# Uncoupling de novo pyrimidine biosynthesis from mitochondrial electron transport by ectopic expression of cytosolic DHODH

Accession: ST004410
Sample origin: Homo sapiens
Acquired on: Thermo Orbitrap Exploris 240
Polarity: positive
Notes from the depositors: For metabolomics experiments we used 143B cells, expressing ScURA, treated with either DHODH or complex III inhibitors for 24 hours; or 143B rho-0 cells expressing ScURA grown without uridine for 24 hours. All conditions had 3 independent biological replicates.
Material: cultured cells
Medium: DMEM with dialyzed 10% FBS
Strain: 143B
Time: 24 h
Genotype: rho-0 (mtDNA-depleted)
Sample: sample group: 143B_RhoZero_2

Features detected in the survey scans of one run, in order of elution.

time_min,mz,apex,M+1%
6.31,342.212,7.4e4,-
6.31,107.070,7.0e4,-
6.31,372.223,7.0e4,-
6.33,342.140,2.3e5,-
6.33,212.102,2.2e5,-
6.33,242.019,7.3e4,-
6.35,206.081,5.4e4,-
6.36,151.096,4.4e5,-
6.36,214.099,2.8e5,-
6.36,146.118,2.6e5,-
6.36,79.008,2.3e5,-
6.36,213.092,1.2e5,-
6.36,758.223,5.1e4,-
6.36,157.988,5.0e4,-
6.38,212.099,5.7e5,-
6.38,210.196,7.8e4,-
6.38,270.191,5.4e4,-
6.38,85.028,5.3e4,-
6.39,180.087,1.5e5,-
6.39,274.092,8.0e4,-
6.39,230.113,6.4e4,-
6.39,338.342,5.1e4,-
6.41,78.786,1.3e5,-
6.42,132.066,2.0e5,-
6.42,114.055,9.8e4,-
6.44,100.112,1.3e5,-
6.44,185.128,5.2e4,-
6.45,166.053,4.0e5,-
6.45,274.187,5.1e4,-
6.47,313.546,9.5e4,-
6.47,249.108,6.7e4,-
6.49,247.129,1.9e5,-
6.50,212.102,2.1e5,-
6.50,235.092,6.8e4,-
6.50,877.070,6.0e4,-
6.52,118.086,6.6e5,-
6.52,132.102,4.3e5,-
6.52,166.086,1.6e5,-
6.52,130.050,7.3e4,-
6.52,554.556,6.2e4,-
6.52,105.090,6.1e4,-
6.52,87.092,5.8e4,-
6.52,366.133,5.1e4,-
6.55,79.674,2.0e5,-
6.55,204.087,1.6e5,-
6.56,181.038,1.0e6,-
6.56,291.038,9.6e4,-
6.58,550.063,2.9e5,-
6.58,711.039,7.8e4,-
6.58,367.547,7.3e4,-
6.58,314.544,7.2e4,-
6.59,718.058,2.9e5,-
6.59,606.062,2.7e5,-
6.59,450.048,2.5e5,-
6.59,183.035,1.5e5,-
6.59,275.135,1.2e5,-
6.59,194.070,6.4e4,-
6.59,819.073,5.9e4,-
6.61,419.552,4.5e5,-
6.61,662.061,2.2e5,-
6.61,78.786,2.2e5,-
6.61,421.549,1.6e5,38
6.61,366.549,1.6e5,-
6.61,230.047,1.6e5,-
6.61,364.552,1.5e5,-
6.61,443.058,1.3e5,-
6.61,713.026,7.0e4,-
6.61,711.029,6.5e4,-
6.61,470.558,6.3e4,-
6.61,505.048,5.6e4,-
6.61,548.066,5.6e4,-
6.63,444.057,1.0e6,45
6.63,552.060,8.3e5,-
6.63,553.059,7.0e5,-
6.63,195.123,6.3e5,-
6.63,289.041,5.9e5,-
6.63,391.053,4.9e5,-
6.63,499.057,4.7e5,-
6.63,555.056,4.0e5,-
6.63,420.551,3.0e5,-
6.63,660.064,2.7e5,-
6.63,395.048,2.5e5,-
6.63,344.091,1.7e5,-
6.63,495.063,1.6e5,-
6.63,873.075,1.4e5,-
6.63,173.021,1.2e5,-
6.63,234.041,1.0e5,-
6.63,363.553,1.0e5,-
6.63,472.555,9.8e4,-
6.63,471.557,9.7e4,-
6.63,552.559,8.6e4,-
6.63,286.044,8.3e4,-
6.63,267.196,7.4e4,-
6.63,821.071,6.2e4,-
6.63,98.984,6.2e4,-
6.63,445.554,5.7e4,-
6.63,715.023,5.7e4,-
6.63,288.041,5.3e4,-
6.63,714.565,5.0e4,-
6.64,554.057,6.3e5,-
